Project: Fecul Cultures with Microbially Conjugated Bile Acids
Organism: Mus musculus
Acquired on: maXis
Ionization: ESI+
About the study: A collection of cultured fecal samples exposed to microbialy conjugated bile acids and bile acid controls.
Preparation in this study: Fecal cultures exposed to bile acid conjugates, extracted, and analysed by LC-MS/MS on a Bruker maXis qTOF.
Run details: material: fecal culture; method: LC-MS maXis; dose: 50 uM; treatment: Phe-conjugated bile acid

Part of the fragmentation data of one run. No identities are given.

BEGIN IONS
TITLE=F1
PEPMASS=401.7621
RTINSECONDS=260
251.1487 100
364.2325 72
229.1534 65
376.1920 32
166.0580 23
223.1535 18
211.1385 16
261.1322 15
178.1280 15
110.0689 13
END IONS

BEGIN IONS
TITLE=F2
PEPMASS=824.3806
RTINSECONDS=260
229.1516 100
244.1273 95
562.2146 91
360.1911 47
440.2447 43
491.1741 36
492.1781 32
245.1236 27
212.1013 26
563.2295 25
END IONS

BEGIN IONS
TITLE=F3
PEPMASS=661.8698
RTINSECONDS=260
245.1114 100
246.1188 14
230.1135 11
583.3256 11
229.1590 7
231.0976 6
497.3148 6
496.3094 6
397.2452 6
455.2692 5
END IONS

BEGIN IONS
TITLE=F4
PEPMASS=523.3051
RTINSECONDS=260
229.1533 100
230.1591 15
476.2197 11
86.0956 10
136.0733 10
244.0918 10
129.1087 7
130.0420 7
245.1214 6
303.1005 6
END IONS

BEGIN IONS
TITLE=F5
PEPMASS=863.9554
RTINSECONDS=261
244.1279 100
656.3335 17
245.1297 12
300.1945 9
707.3756 7
357.2146 7
463.2532 6
657.3284 5
708.3773 4
229.1514 3
END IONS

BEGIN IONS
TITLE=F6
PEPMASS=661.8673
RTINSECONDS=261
245.1127 100
229.1519 19
583.3163 14
496.3170 13
231.0972 11
246.1157 10
344.1858 10
201.1209 9
230.1099 6
397.2270 6
END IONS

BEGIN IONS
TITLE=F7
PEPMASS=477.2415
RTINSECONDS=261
245.1120 100
267.1434 29
295.1400 20
217.1326 14
121.0856 11
246.1185 11
120.0790 10
392.1979 9
219.1400 9
169.0951 9
END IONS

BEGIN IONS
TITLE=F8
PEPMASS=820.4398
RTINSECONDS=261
244.1294 100
229.1518 18
245.1223 12
656.3219 11
440.2628 10
357.2037 8
620.3441 6
376.2210 6
361.2086 5
217.1260 5
END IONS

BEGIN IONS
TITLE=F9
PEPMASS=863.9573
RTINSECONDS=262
244.1275 100
656.3259 15
245.1309 13
300.1890 9
707.3770 9
463.2542 6
357.2076 5
657.3171 5
201.1217 3
246.1326 3
END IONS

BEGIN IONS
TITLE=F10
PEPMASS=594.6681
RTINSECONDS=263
229.1520 100
249.1554 36
136.0743 26
405.2098 23
534.2564 22
258.1042 21
86.0943 15
230.1536 14
421.1717 13
101.0735 11
END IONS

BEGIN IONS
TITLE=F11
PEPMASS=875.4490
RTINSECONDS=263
244.1264 100
463.2549 21
656.3254 13
300.1951 12
245.1293 12
246.1278 9
707.3572 9
201.1164 8
408.1855 7
229.1550 6
END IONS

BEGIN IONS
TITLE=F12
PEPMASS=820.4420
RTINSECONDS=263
244.1281 100
245.1300 27
656.3187 13
229.1550 11
357.2146 11
213.1599 9
620.3745 8
620.3265 7
231.0955 7
590.8491 7
END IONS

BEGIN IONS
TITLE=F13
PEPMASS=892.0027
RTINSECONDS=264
891.9988 100
534.2485 70
229.1541 67
405.2144 48
506.2574 29
383.2290 25
890.4865 24
889.4904 22
277.1542 22
843.4463 19
END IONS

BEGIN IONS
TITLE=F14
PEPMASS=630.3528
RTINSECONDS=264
229.1525 100
230.1560 13
187.1060 10
215.1015 7
249.1252 5
475.2168 5
150.0568 4
199.1442 4
583.3170 4
326.1674 4
END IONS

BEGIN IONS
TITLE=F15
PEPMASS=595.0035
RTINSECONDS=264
229.1525 100
593.3315 23
258.1102 19
230.1591 18
534.2630 17
292.1266 12
249.1628 12
277.1572 11
101.0686 11
592.3299 10
END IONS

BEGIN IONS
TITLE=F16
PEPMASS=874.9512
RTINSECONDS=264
244.1259 100
245.1267 20
229.1511 19
300.1858 10
463.2520 10
707.3769 7
874.9470 6
656.3044 5
863.9598 5
301.1936 5
END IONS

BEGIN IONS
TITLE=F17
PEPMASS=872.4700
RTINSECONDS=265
244.1280 100
656.3245 14
245.1285 13
229.1526 9
463.2536 8
246.1320 8
300.1866 7
357.2088 5
681.3604 5
326.1607 4
END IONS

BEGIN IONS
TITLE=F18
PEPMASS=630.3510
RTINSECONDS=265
229.1510 100
187.1046 12
230.1549 12
215.0995 7
461.2823 2
END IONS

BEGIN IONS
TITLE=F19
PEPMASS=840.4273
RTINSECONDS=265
229.1530 100
350.1422 84
513.2177 81
612.3036 36
514.2186 26
612.2726 25
322.1461 22
351.1519 17
584.3085 16
613.2995 14
END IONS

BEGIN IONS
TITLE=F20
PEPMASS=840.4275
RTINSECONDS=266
350.1471 100
229.1529 90
513.2127 86
322.1518 40
612.2827 33
514.2126 23
351.1521 17
159.0905 17
613.2930 16
328.2230 16
END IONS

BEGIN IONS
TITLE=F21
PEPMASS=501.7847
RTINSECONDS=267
229.1518 100
185.1616 57
383.2271 40
136.0732 38
286.1719 30
217.1318 30
399.2008 25
245.1281 20
213.1592 16
155.0783 12
END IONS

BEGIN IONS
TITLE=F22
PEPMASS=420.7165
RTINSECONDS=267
322.1553 100
229.1516 69
350.1471 66
187.1049 56
136.0735 45
250.1172 28
323.1617 24
299.1329 23
132.0806 22
110.0694 21
END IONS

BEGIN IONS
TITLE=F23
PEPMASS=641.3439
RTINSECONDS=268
229.1524 100
187.1060 21
230.1535 16
461.2723 14
215.0992 10
183.1466 8
215.1366 6
641.3532 5
244.1283 5
263.1369 5
END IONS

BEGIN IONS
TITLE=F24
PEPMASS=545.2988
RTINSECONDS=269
229.1508 100
383.2228 92
201.1205 68
300.1873 60
173.1271 58
286.1685 23
245.1205 15
399.1896 15
384.2236 14
463.2430 14
END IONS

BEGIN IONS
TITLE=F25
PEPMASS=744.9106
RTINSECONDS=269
229.1529 100
437.2003 35
550.2879 21
409.2043 20
338.1351 10
438.2066 10
230.1556 9
551.2930 8
607.3172 8
686.3973 7
END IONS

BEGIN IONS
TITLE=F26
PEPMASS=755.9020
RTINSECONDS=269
229.1520 100
550.2764 28
437.1892 22
409.1947 18
755.8994 16
686.3955 9
302.1410 7
169.1388 7
338.1276 7
608.2945 6
END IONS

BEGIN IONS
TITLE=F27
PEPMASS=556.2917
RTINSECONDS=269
173.1236 100
201.1186 57
300.1894 28
229.1484 27
383.2294 26
384.2282 16
263.1333 15
217.1210 12
235.1315 11
174.1301 10
END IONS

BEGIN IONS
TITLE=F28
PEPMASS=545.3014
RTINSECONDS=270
383.2178 100
229.1524 98
201.1214 84
173.1259 68
300.1853 56
286.1720 32
384.2239 22
245.1251 20
230.1504 19
399.1887 18
END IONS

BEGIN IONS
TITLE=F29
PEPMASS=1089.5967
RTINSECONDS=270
1089.6038 100
383.2290 82
627.3482 77
628.3486 25
707.3729 18
790.4072 11
384.2337 11
708.3718 8
229.1485 7
463.2482 7
END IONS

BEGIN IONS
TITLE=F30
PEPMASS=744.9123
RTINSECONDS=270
229.1525 100
437.1991 51
550.2850 28
230.1552 17
409.2043 17
438.2040 12
169.1296 10
607.3047 8
338.1284 8
551.2891 8
END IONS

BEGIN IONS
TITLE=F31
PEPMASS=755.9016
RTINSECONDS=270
229.1517 100
755.8962 34
437.1974 27
550.2707 18
230.1504 18
607.3001 16
169.1320 15
360.1864 13
551.2869 13
302.1531 8
END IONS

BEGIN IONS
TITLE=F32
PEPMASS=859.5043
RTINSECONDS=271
859.4929 100
258.1049 34
441.3025 29
567.3069 24
231.1653 15
730.9404 12
454.2284 11
550.2874 10
437.1972 10
731.4485 9
END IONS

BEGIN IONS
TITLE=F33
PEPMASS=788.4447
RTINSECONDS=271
229.1528 100
230.1552 15
215.1369 12
316.1837 10
187.1416 9
788.4380 9
530.2778 4
502.3016 4
439.2800 4
689.4217 4
END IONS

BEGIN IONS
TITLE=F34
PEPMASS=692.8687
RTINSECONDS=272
295.1427 100
394.2068 64
245.1101 62
267.1467 40
395.2114 31
120.0746 27
318.1764 20
465.2365 19
692.8658 19
229.1522 17
END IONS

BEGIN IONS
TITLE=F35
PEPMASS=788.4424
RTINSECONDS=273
229.1529 100
187.1436 18
215.1372 15
230.1544 14
788.4442 13
431.2115 6
530.2784 6
439.2911 5
316.1834 4
216.1374 3
END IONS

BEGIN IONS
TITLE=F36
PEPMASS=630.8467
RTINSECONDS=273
229.1536 100
187.1069 23
230.1572 14
215.1021 9
183.1455 2
608.3029 2
END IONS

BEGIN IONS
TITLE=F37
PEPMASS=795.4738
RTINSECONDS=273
231.1690 100
795.4796 64
441.3033 42
439.2512 42
326.1663 34
229.1509 32
421.2411 29
280.1647 24
478.2589 19
496.2815 19
END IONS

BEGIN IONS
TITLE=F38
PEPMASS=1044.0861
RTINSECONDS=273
245.1107 100
827.4249 44
828.4150 14
583.3160 11
246.1146 10
373.1674 10
829.4165 7
1044.0916 4
927.4946 3
486.2685 2
END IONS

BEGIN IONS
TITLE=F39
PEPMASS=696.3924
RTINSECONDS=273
245.1109 100
200.1371 39
583.3196 27
228.1323 21
342.1801 11
246.1142 11
455.2618 8
229.1514 8
267.1453 7
295.1499 7
END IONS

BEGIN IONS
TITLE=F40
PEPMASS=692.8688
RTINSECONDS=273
245.1112 100
200.1370 40
583.3203 24
228.1324 22
295.1440 21
394.2085 11
342.1880 10
455.2668 10
465.2524 9
267.1458 9
END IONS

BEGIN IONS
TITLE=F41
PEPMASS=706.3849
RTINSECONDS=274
200.1383 100
631.3098 61
228.1323 59
245.1090 48
175.1069 45
306.1453 41
583.3314 21
199.1414 18
632.3134 15
189.0648 15
END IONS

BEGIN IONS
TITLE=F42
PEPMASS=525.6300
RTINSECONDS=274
187.1425 100
229.1514 62
215.1365 28
188.1445 11
110.0716 10
217.0768 9
183.1479 7
216.1426 6
144.1181 5
279.1504 5
END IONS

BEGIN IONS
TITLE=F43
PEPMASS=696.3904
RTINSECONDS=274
245.1117 100
200.1375 34
583.3187 24
228.1319 21
246.1146 14
455.2603 9
584.3242 9
342.1776 8
638.3474 5
472.2936 5
END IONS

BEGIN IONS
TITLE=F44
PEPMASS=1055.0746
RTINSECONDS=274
245.1111 100
827.4212 48
1053.5327 20
828.4280 20
647.3084 19
322.1475 18
1055.0898 17
1052.5381 17
246.1188 16
373.1745 14
END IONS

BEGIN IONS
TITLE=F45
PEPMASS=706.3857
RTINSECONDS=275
200.1371 100
245.1125 62
228.1316 62
631.3091 56
306.1413 36
199.1434 32
632.3188 29
104.0512 28
307.1500 22
175.1043 21
END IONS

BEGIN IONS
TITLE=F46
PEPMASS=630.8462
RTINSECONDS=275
229.1517 100
231.1678 44
187.1073 15
136.0750 14
292.1265 12
421.1665 12
181.0929 11
215.0999 7
258.1093 6
211.1431 5
END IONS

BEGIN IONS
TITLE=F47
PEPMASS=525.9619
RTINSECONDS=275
187.1408 100
229.1510 96
215.1353 39
344.1792 20
110.0677 14
227.0967 13
394.2026 12
230.1550 11
229.1135 10
183.1467 9
END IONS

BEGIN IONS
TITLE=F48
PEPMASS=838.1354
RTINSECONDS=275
245.1119 100
653.3573 20
583.3207 15
246.1128 8
584.3348 7
654.3729 7
638.3420 5
635.3485 4
624.3642 4
455.2551 3
END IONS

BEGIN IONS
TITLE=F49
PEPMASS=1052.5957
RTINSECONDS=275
245.1119 100
827.4252 37
246.1140 21
828.4329 17
647.3061 15
1043.5865 10
588.3007 8
247.1155 8
1044.5710 8
373.1647 7
END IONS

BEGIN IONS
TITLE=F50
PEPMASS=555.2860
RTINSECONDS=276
223.1048 100
120.0780 92
219.1475 50
326.1692 33
227.1006 28
247.1420 24
471.2232 23
217.1322 17
245.1279 15
224.1039 14
END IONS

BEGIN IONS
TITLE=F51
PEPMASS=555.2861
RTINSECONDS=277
120.0788 100
223.1061 45
227.1025 26
219.1446 24
247.1435 18
326.1695 16
471.2198 14
217.1302 13
245.1254 12
121.0818 11
END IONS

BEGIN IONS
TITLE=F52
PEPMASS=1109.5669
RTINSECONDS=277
1109.5627 100
548.2745 55
792.3928 48
793.4016 33
863.4179 22
887.4803 17
245.1125 16
562.2916 15
887.4481 15
794.3775 13
END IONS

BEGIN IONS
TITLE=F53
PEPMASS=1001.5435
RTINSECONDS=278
653.3574 100
654.3560 33
655.3588 26
475.2182 25
409.1702 17
734.3240 14
583.3275 14
834.4850 11
735.3398 11
262.1363 10
END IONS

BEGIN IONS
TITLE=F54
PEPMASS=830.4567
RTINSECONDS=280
200.1381 100
322.1411 98
228.1329 76
583.3235 72
175.1043 71
647.3041 46
422.2121 25
421.2057 22
201.1417 21
630.3661 20
END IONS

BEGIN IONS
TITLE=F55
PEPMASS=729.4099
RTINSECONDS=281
344.1771 100
200.1367 44
228.1303 22
583.3245 18
455.2687 13
584.3223 13
345.1737 12
229.1481 10
326.1658 10
183.1096 10
END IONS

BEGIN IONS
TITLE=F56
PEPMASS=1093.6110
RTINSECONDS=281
344.1763 100
926.4841 30
927.4858 25
472.2287 13
345.1752 13
1093.6117 12
928.4847 8
535.3230 7
1086.9164 7
1026.5625 7
END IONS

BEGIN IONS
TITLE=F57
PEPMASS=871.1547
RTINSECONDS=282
344.1808 100
653.3592 24
583.3135 23
654.3632 18
229.1550 12
227.0997 12
453.2460 9
635.3320 9
200.1421 8
584.3265 8
END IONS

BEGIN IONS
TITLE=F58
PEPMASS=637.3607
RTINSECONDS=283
243.1695 100
244.1737 23
229.1509 21
187.1033 19
215.1033 8
178.0908 6
189.0961 6
473.1773 6
321.1662 6
402.1775 5
END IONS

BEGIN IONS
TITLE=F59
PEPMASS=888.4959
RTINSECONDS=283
229.1521 100
888.4865 14
516.2921 12
689.4211 10
244.1233 10
230.1516 9
231.1699 9
439.2908 9
302.1580 8
213.1519 6
END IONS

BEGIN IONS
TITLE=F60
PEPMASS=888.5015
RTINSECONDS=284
229.1563 100
230.1598 25
302.1710 13
516.3018 11
397.2504 9
689.4485 8
136.0802 7
630.9466 7
415.2513 6
715.3951 6
END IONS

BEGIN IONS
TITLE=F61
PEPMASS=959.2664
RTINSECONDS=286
245.1115 100
583.3204 16
246.1175 12
455.2596 7
584.3238 7
828.4197 4
300.1935 4
169.1340 4
827.4325 4
682.4044 3
END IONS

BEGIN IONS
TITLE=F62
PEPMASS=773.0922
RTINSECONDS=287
200.1350 100
228.1324 72
583.3234 72
475.2155 63
227.1012 60
249.1202 52
476.2249 36
326.1696 35
150.0566 34
584.3202 27
END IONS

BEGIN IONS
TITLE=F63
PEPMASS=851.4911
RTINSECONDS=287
231.1696 100
441.3055 86
550.2846 57
437.1981 43
607.3086 29
442.3075 27
228.1313 25
232.1694 22
551.2885 21
324.2299 21
END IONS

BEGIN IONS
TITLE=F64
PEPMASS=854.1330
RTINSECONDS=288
231.1702 100
441.3021 57
437.2000 53
324.2291 26
550.2922 24
200.1359 16
607.3170 15
228.1376 14
211.1436 13
183.1500 13
END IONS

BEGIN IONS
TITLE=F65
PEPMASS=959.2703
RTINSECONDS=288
245.1120 100
583.3206 25
537.3073 23
246.1166 17
638.3475 15
201.1238 15
584.3110 14
455.2670 12
300.1951 11
197.1252 9
END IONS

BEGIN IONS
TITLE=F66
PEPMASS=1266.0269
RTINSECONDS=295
245.1111 100
827.4206 20
583.3256 16
246.1130 14
373.1694 12
463.2509 9
828.4383 9
1266.0305 8
707.3796 5
969.0286 5
END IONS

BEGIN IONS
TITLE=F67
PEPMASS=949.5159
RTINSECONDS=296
245.1103 100
827.4340 14
583.3227 11
463.2531 7
828.4274 6
610.3680 6
373.1674 6
375.1850 5
439.1063 5
246.1152 5
END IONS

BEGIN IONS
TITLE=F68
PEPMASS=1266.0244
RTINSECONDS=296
245.1138 100
827.4332 18
828.4453 13
373.1794 12
246.1182 7
583.3344 6
707.4022 4
1240.0295 3
865.4568 3
374.1716 3
END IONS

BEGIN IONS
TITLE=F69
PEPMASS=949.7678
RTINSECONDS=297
245.1111 100
583.3235 24
246.1105 19
584.3347 6
373.1743 6
827.4449 5
356.1463 5
828.4389 5
707.3616 4
340.1688 3
END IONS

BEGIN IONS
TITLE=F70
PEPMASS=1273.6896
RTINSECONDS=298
245.1132 100
373.1674 18
463.2518 13
828.4189 12
827.4113 9
1272.0002 9
1153.9581 8
1265.6791 8
1248.5486 7
246.1100 6
END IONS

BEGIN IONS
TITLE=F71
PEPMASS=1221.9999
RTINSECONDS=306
813.5512 100
389.2667 63
814.5576 42
353.2434 33
390.2681 15
371.2580 13
815.5620 12
795.5413 10
354.2479 10
407.2710 7
END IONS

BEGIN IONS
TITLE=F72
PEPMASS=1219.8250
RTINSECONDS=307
813.5497 100
389.2669 53
814.5530 52
353.2451 21
815.5570 14
390.2699 14
371.2563 10
795.5391 9
407.2759 8
354.2481 5
END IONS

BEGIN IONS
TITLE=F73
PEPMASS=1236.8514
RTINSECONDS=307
424.3036 100
813.5499 31
830.5778 29
425.3071 25
814.5531 17
831.5790 16
389.2661 13
835.5337 11
353.2447 5
815.5594 5
END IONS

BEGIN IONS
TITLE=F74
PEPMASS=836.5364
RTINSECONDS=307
429.2601 100
430.2624 28
447.2706 27
448.2750 7
353.2470 4
431.2651 4
836.5394 3
354.2494 3
389.2706 3
371.2574 2
END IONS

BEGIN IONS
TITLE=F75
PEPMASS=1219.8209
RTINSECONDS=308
813.5521 100
389.2675 60
814.5557 51
353.2468 24
390.2712 17
407.2784 16
815.5605 15
371.2567 12
795.5404 8
354.2495 7
END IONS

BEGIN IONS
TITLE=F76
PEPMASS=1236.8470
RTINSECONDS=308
424.3015 100
813.5450 30
425.3050 26
830.5718 25
814.5497 15
831.5746 15
389.2643 12
835.5245 9
407.2751 6
353.2428 6
END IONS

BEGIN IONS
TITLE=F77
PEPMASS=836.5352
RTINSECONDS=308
429.2571 100
430.2615 28
447.2680 25
448.2708 10
431.2636 5
353.2420 3
389.2652 3
END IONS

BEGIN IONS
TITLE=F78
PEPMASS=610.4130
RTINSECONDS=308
353.2456 100
371.2589 45
389.2687 42
354.2479 26
335.2352 20
271.1703 13
372.2674 12
245.1507 10
390.2720 9
336.2427 6
END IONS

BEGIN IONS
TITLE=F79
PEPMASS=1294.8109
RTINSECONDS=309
835.5282 100
836.5325 43
837.5333 12
429.2581 11
888.5307 10
424.3016 8
889.5397 7
830.5718 6
893.4983 5
831.5785 4
END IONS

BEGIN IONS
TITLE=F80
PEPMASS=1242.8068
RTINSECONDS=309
835.5305 100
429.2580 46
836.5349 46
424.3039 25
425.3063 22
837.5418 18
430.2642 12
831.5809 10
447.2744 8
815.5611 7
END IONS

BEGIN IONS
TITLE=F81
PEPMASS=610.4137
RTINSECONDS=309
353.2465 100
389.2687 76
371.2561 55
335.2359 34
354.2502 26
271.1685 21
372.2566 13
390.2740 13
245.1508 10
317.2222 9
END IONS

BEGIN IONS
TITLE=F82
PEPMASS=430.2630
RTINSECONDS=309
430.2618 100
353.2423 51
137.0944 21
171.1139 17
133.0992 17
191.1395 16
159.1182 16
170.1055 14
172.1162 14
284.1750 14
END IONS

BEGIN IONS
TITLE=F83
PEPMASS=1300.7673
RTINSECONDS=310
893.4921 100
487.2182 59
836.5357 52
835.5281 52
895.4893 52
894.5009 44
837.5377 35
489.2170 23
896.4995 19
488.2211 18
END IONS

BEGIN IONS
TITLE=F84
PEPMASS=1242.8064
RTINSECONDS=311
835.5292 100
429.2562 58
836.5362 41
837.5386 15
430.2570 14
425.3081 11
448.2703 9
1239.1592 7
1195.7860 6
1240.8065 6
END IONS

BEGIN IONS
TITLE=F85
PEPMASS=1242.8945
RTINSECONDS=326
817.5819 100
426.3202 82
834.6063 57
818.5845 55
835.6104 31
427.3238 22
819.5891 15
373.2722 12
839.5624 10
836.6122 9
END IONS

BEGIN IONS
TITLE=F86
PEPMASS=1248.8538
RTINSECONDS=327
839.5605 100
840.5632 55
431.2734 44
426.3188 34
427.3200 26
818.5814 26
819.5851 25
841.5659 17
817.5804 14
836.6090 13
END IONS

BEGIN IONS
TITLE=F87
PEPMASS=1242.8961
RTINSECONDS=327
817.5756 100
426.3170 95
818.5792 52
834.6016 47
427.3203 26
835.6045 23
373.2701 16
819.5820 12
839.5576 10
836.6106 6
END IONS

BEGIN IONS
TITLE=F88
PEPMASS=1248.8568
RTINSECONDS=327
839.5630 100
840.5670 56
431.2746 46
426.3194 30
427.3222 26
818.5801 26
819.5878 25
841.5659 19
835.6125 13
432.2777 12
END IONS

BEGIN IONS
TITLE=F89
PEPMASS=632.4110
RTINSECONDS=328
355.2583 100
373.2678 44
356.2629 23
465.2433 15
431.2712 11
374.2715 8
447.2487 6
428.2708 5
466.2526 5
357.2670 4
END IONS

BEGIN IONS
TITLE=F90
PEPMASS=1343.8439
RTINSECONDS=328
839.5599 100
840.5637 48
841.5607 12
431.2793 6
842.5867 5
529.2427 4
937.5427 3
524.2744 2
1135.3347 2
938.5440 2
END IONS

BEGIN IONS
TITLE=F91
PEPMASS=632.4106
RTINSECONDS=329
355.2609 100
373.2713 45
356.2622 19
431.2772 9
374.2721 7
465.2442 6
357.2635 5
223.0948 5
428.2698 4
623.4020 4
END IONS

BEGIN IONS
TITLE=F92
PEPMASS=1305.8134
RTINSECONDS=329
897.5214 100
899.5234 47
839.5656 46
898.5309 45
840.5642 45
489.2324 41
841.5767 16
490.2385 14
491.2285 11
900.5268 11
END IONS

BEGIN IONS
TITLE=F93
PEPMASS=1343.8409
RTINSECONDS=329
839.5639 100
840.5652 32
841.5742 14
431.2739 6
432.2539 3
937.5396 2
230.1230 2
END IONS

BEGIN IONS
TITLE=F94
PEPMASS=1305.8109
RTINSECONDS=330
897.5155 100
489.2318 90
839.5611 65
898.5161 62
840.5626 62
899.5175 53
491.2278 29
841.5613 28
490.2375 26
900.5103 18
END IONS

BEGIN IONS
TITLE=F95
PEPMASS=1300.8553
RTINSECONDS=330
839.5594 100
840.5658 52
897.5173 25
841.5708 15
489.2329 12
892.5735 9
893.5577 4
432.2769 4
898.5263 3
894.5751 3
END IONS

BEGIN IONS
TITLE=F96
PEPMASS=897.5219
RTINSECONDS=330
489.2312 100
431.2737 38
490.2362 37
491.2291 34
432.2799 20
492.2324 13
487.2133 10
839.5659 8
453.2531 7
356.2598 5
END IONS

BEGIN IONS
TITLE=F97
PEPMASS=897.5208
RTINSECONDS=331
489.2335 100
490.2389 37
431.2753 27
491.2289 19
432.2743 17
453.2498 11
492.2257 8
134.1096 7
861.5368 7
487.2378 7
END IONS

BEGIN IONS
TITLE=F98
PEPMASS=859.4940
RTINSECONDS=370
387.2878 100
369.2779 63
440.3374 26
388.2901 17
405.2986 17
370.2806 11
423.3079 9
337.2497 4
437.1925 4
441.3381 3
END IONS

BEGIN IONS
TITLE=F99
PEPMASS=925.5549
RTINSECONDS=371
922.0118 100
503.2503 95
505.2407 24
923.0061 23
504.2493 21
445.2948 16
924.0068 9
446.2986 6
499.2430 4
197.0699 4
END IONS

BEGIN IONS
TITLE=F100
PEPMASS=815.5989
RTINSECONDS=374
369.2754 100
387.2859 73
370.2787 26
388.2885 23
357.2755 8
337.2515 7
405.2967 6
319.2419 3
389.2946 3
371.2838 3
END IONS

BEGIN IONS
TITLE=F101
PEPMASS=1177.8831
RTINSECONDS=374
785.5912 100
357.2763 88
786.5944 59
375.2871 44
358.2795 24
787.5977 15
376.2904 12
767.5804 10
393.2973 6
768.5840 6
END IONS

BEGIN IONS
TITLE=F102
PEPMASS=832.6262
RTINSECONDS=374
387.2865 100
369.2750 72
440.3322 27
405.2952 26
388.2900 21
370.2773 18
445.2878 17
389.2961 8
423.3063 7
443.2752 5
END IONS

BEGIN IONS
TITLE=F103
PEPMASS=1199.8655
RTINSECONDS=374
415.2769 100
807.5692 83
808.5734 47
416.2806 24
433.2888 16
809.5757 12
434.2931 4
417.2847 4
END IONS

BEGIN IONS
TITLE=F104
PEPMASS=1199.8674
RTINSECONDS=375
415.2793 100
807.5765 87
808.5797 49
416.2839 26
433.2908 15
809.5850 12
417.2864 4
434.2947 4
810.5812 2
END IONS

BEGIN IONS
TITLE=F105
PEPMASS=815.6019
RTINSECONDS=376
369.2752 100
387.2829 70
357.2750 31
370.2801 30
358.2800 19
388.2890 17
337.2479 10
389.2953 7
429.2043 6
411.1925 6
END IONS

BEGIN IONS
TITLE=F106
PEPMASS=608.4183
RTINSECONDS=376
357.2794 100
358.2820 20
449.2569 10
339.2664 6
243.2040 5
608.4222 4
181.1223 4
468.2708 4
229.1951 4
203.1817 3
END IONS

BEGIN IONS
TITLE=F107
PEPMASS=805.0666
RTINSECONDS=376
415.2816 100
433.2948 19
416.2853 18
357.2789 8
410.3248 6
375.2867 4
608.9277 4
608.4222 3
434.2934 2
END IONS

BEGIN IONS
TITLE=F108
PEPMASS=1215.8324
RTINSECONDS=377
823.5379 100
824.5413 49
431.2554 34
825.5379 14
432.2616 6
433.2531 6
827.5322 5
1215.8491 4
826.5604 3
826.5078 2
END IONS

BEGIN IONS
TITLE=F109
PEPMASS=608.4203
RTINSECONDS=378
357.2760 100
358.2739 25
449.2531 8
431.2380 6
450.2568 5
339.2596 5
201.1097 5
321.2484 4
359.2926 4
189.1543 4
END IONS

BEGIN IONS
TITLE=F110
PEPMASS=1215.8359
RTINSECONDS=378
823.5385 100
824.5460 60
431.2558 38
825.5549 13
432.2549 11
433.2615 3
827.5801 2
826.5328 2
END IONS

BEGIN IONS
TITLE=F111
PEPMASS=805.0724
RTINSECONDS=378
415.2781 100
416.2812 16
433.2893 15
357.2758 7
410.3193 5
434.2892 4
608.9208 4
608.4136 4
375.2869 3
413.2594 3
END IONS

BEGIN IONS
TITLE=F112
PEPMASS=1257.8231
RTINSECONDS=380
473.2342 100
475.2327 31
865.5199 27
474.2406 27
867.5237 10
866.5341 9
865.5869 9
471.2183 8
829.5638 4
476.2451 3
END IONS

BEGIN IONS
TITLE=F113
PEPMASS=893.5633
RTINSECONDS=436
487.2560 100
488.2556 47
489.2540 37
485.2614 6
490.2498 5
429.3016 4
80.9471 3
490.2879 3
181.1106 3
291.2095 3
END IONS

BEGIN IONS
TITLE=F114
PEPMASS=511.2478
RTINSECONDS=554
123.0400 100
267.1162 91
181.0813 71
195.0961 60
209.0770 51
193.0796 50
237.1085 49
137.0547 48
251.1238 40
253.0987 34
END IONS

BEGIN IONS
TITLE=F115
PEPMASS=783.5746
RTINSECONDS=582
393.2950 100
184.0718 54
413.2658 34
394.3015 22
395.1733 14
313.1711 12
381.1625 12
379.1744 11
414.2643 10
415.2067 8
END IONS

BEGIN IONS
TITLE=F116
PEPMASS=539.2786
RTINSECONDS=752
264.2664 100
265.2692 28
539.2747 24
181.0790 24
237.1049 23
137.0535 20
123.0392 19
520.5054 17
193.0807 16
282.2770 14
END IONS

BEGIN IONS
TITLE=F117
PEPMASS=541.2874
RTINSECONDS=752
264.2672 100
265.2726 48
181.0824 28
282.2739 27
295.1457 24
252.2667 18
237.1466 13
123.0392 13
235.1272 13
179.0691 12
END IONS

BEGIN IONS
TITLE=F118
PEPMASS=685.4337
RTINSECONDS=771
685.4333 100
193.0826 8
209.0799 7
255.1227 5
337.1587 5
325.1659 5
197.0777 4
329.1628 4
123.0412 4
164.0767 4
END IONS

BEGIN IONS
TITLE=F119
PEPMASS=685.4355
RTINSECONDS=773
685.4312 100
123.0391 7
195.0981 4
309.1763 4
385.1737 4
295.1512 3
267.1178 3
164.0740 3
137.0593 3
237.1027 3
END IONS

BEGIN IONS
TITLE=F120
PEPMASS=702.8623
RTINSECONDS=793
226.9481 100
430.9053 50
362.9202 45
564.5004 24
563.4901 20
294.9377 18
123.0427 7
498.8973 6
215.0312 6
221.0758 6
END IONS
